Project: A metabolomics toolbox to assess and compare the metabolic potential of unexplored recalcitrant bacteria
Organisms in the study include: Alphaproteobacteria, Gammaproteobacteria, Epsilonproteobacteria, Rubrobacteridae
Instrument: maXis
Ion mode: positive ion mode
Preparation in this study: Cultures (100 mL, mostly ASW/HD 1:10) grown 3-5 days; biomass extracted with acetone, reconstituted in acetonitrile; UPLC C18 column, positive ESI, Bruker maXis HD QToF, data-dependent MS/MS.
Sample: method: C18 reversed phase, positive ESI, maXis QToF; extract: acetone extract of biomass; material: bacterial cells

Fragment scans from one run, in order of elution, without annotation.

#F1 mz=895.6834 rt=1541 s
895.6837/100

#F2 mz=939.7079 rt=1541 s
937.6749/11
939.7092/100

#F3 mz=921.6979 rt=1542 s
639.4430/1
711.4644/1
921.6989/100

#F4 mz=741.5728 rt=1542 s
123.0534/1
137.0688/2
151.0476/1
459.3193/2
460.3197/1
724.5473/1
741.5735/100

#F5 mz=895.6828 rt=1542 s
895.6834/100

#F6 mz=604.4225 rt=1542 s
604.4224/100

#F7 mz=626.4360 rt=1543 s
626.4362/100

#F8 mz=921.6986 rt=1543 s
639.4464/1
921.6995/100

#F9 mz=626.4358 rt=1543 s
626.4370/100

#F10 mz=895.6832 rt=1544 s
895.6841/100

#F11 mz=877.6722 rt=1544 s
877.6735/100

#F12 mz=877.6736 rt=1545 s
877.6738/100

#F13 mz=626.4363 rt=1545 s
626.4363/100

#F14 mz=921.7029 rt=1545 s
711.4666/1
921.6994/100

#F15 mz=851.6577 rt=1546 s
851.6573/100

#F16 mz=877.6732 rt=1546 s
877.6730/100

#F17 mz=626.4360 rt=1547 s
309.2792/1
626.4362/100

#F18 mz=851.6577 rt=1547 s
851.6569/100

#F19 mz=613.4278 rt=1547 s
613.4282/100

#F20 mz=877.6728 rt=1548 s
877.6737/100

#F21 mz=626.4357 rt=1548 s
309.2788/1
626.4353/100

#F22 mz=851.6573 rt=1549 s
851.6564/100

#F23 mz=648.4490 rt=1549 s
309.2791/1
613.4274/1
648.4484/100

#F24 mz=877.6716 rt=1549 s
877.6724/100

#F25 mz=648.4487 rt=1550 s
309.2787/1
310.2808/1
648.4490/100

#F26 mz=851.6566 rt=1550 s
851.6565/100

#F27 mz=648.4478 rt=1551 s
309.2788/2
310.2820/1
648.4481/100

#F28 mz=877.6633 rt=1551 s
595.4175/1
877.6713/100

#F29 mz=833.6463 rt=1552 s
763.5953/2
833.6465/100

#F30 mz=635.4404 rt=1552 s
309.2795/2
633.4520/2
635.4405/100

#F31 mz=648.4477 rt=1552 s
309.2788/2
310.2832/1
648.4485/100

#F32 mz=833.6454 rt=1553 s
70.0649/1
763.5914/1
833.6462/100

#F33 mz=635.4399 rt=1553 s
283.2624/1
309.2786/2
633.4465/2
635.4404/100

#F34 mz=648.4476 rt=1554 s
309.2784/2
310.2820/1
648.4489/100

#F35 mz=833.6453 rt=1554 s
833.6464/100

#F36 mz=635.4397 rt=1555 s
283.2642/1
309.2789/2
633.4451/3
635.4419/100

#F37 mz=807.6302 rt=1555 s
70.0650/1
96.0810/2
737.5782/2
747.6555/5
748.6596/2
805.6948/3
807.6314/100

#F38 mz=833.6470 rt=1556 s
833.6472/100

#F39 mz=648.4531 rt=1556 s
309.2793/1
648.4493/100

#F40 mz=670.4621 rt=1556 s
309.2791/2
310.2829/1
635.4419/1
635.9437/1
636.4417/1
670.4622/100

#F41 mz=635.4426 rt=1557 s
283.2640/1
309.2786/1
633.4473/3
635.4417/100

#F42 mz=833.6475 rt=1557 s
833.6469/100

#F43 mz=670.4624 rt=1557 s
309.2788/2
310.2837/1
635.4434/1
670.4619/100

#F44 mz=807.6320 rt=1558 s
70.0652/1
84.0804/1
737.5773/2
738.5811/1
746.6474/1
747.6541/4
748.6635/2
805.6955/3
807.6312/100

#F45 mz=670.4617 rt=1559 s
309.2794/3
310.2820/1
670.4618/100

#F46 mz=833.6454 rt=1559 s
801.5341/1
802.0345/1
833.6468/100

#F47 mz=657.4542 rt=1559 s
70.0654/2
283.2640/2
309.2791/5
655.4565/9
655.5861/2
657.4543/100

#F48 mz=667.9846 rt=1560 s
69.0700/4
81.0696/4
265.2533/5
271.1508/4
309.2791/100
310.2825/16

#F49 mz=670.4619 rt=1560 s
309.2791/3
310.2836/1
670.4621/100

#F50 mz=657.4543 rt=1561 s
283.2645/1
309.2787/2
655.4564/5
655.5870/2
657.4539/100

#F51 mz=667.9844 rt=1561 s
69.0696/4
81.0695/5
93.0694/3
95.0854/3
265.2533/4
271.1526/3
309.2791/100
310.2824/19
667.9861/3

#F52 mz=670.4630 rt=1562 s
309.2795/3
310.2828/1
670.4621/100

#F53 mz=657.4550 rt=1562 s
283.2628/1
309.2792/2
655.4570/4
655.5880/1
657.4546/100

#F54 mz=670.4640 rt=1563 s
309.2795/3
310.2840/1
670.4630/100

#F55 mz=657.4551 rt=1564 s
283.2631/1
309.2791/1
655.4551/3
655.5867/1
657.4535/100

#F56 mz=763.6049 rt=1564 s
70.0649/5
96.0808/3
705.6142/7
706.6172/3
763.6044/100

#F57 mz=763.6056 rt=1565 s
70.0649/2
96.0810/3
705.6138/7
706.6152/3
763.6039/100

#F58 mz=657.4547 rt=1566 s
115.0866/1
283.2627/1
309.2796/1
655.4579/2
655.5900/1
657.4539/100

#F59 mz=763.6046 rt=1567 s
70.0650/1
96.0810/2
705.6149/4
706.6201/3
763.6061/100

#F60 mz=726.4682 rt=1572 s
137.0679/3
692.4744/100
692.9766/84
693.4777/35
693.9789/10
694.4809/3
724.5653/4

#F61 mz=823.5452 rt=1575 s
823.5463/100

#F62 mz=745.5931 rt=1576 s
692.4728/2
692.9774/2
714.4866/2
714.9924/3
743.6154/5
745.5939/100

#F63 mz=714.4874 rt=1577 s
137.0685/8
309.2799/4
679.4671/5
679.9716/4
680.4728/2
714.4876/100

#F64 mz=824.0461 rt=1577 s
823.5457/100
824.0471/90

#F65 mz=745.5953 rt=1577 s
714.4913/5
714.9894/3
743.6183/2
745.5955/100

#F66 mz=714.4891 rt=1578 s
137.0687/4
309.2796/4
310.2817/1
601.5183/1
679.4699/1
679.9685/2
714.4893/100

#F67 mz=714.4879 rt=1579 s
137.0686/3
309.2793/4
310.2823/1
601.5175/1
714.4890/100

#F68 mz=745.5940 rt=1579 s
714.4883/5
714.9896/4
715.4893/1
743.6159/1
745.5942/100

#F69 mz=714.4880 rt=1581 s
137.0689/2
309.2795/4
310.2830/1
714.4884/100

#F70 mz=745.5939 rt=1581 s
714.4878/7
714.9899/5
715.4941/2
743.6158/1
745.5945/100

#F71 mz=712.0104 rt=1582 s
69.0699/7
83.0855/4
84.0802/4
95.0855/4
137.0685/4
271.1532/5
309.2795/100
310.2835/19
709.6359/9
712.0106/5

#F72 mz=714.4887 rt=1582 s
137.0684/1
309.2793/5
310.2831/1
714.4890/100

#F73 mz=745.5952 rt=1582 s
714.4887/10
714.9908/6
715.4915/2
743.6186/1
745.5948/100

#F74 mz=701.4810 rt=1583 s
70.0651/2
81.0698/1
115.0866/4
137.0686/3
283.2633/2
309.2797/2
405.3473/1
699.4833/1
701.4811/100

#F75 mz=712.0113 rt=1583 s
81.0701/5
83.0846/3
95.0861/4
97.1011/4
271.1520/3
309.2793/100
310.2824/21
311.2858/3
709.6356/8
712.0122/5

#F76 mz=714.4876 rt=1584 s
137.0687/1
309.2790/4
310.2823/1
714.4891/100

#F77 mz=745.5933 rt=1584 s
714.4888/15
714.9899/9
715.4913/3
743.6168/1
745.5948/100

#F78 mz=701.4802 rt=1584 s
70.0651/2
115.0869/2
137.0688/2
283.2635/2
309.2798/3
310.2845/1
699.4840/1
701.4808/100

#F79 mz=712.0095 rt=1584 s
69.0700/5
83.0860/5
84.0811/3
95.0855/3
137.0684/5
309.2794/100
310.2829/22
311.2872/4
709.6358/7
712.0109/4

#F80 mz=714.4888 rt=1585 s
137.0688/1
309.2792/5
310.2829/1
714.4885/100

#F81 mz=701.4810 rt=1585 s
70.0648/1
115.0867/2
137.0682/2
283.2644/2
309.2784/3
423.3574/1
701.4803/100

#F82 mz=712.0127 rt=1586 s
69.0694/6
81.0694/5
83.0855/4
137.0690/7
309.2791/100
310.2826/25
709.6375/8
712.0109/5

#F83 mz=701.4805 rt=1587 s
70.0648/2
115.0864/2
137.0686/2
283.2636/2
309.2791/3
310.2814/1
405.3489/1
423.3586/1
701.4807/100

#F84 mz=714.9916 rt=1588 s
137.0686/3
309.2791/2
310.2824/1
601.5156/1
714.9901/100

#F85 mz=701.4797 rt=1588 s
70.0651/2
115.0866/2
137.0684/2
283.2632/1
309.2792/2
405.3475/1
423.3583/1
701.4811/100

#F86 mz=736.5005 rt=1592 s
84.0807/3
177.0614/1
309.2791/3
310.2824/1
441.3058/3
701.4794/2
701.9822/1
734.6478/4
736.5018/100

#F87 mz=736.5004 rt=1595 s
84.0807/1
309.2787/4
310.2830/1
441.3055/1
734.6471/2
736.5018/100

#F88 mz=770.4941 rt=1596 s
736.4996/99
737.0015/100
737.5043/37
738.0043/18

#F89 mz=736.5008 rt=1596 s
84.0805/1
309.2788/5
310.2821/1
441.3048/1
734.6489/1
736.5009/100

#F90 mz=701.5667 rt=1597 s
70.0650/8
115.0864/5
137.0685/9
405.3492/4
423.3565/3
701.5692/100

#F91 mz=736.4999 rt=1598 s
309.2789/5
310.2824/1
441.3048/1
734.6476/1
736.5001/100

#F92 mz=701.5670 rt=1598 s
70.0648/4
115.0859/4
137.0682/7
405.3474/2
423.3606/2
701.5693/100

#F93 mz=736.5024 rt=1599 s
84.0807/1
309.2784/5
310.2826/1
441.3052/1
734.6467/1
736.5003/100

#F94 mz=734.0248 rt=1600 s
69.0693/4
83.0854/5
84.0805/24
95.0853/5
129.1021/4
130.0855/6
309.2784/100
310.2823/18
441.3057/4
734.0233/6

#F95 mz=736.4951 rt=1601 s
84.0800/1
309.2787/5
310.2823/1
441.3047/1
734.6484/1
736.5013/100

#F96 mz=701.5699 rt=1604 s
70.0648/2
115.0871/2
137.0685/3
405.3477/2
701.5695/100

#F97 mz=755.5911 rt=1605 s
723.4954/9
723.9961/6
724.4987/3
755.5912/100

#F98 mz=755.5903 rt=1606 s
459.3195/2
723.4938/4
723.9980/3
755.5911/100

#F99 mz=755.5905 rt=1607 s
151.0471/2
309.2792/2
459.3192/3
755.5901/100

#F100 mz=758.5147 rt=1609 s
309.2799/3
755.5898/4
756.5940/30
758.5151/100
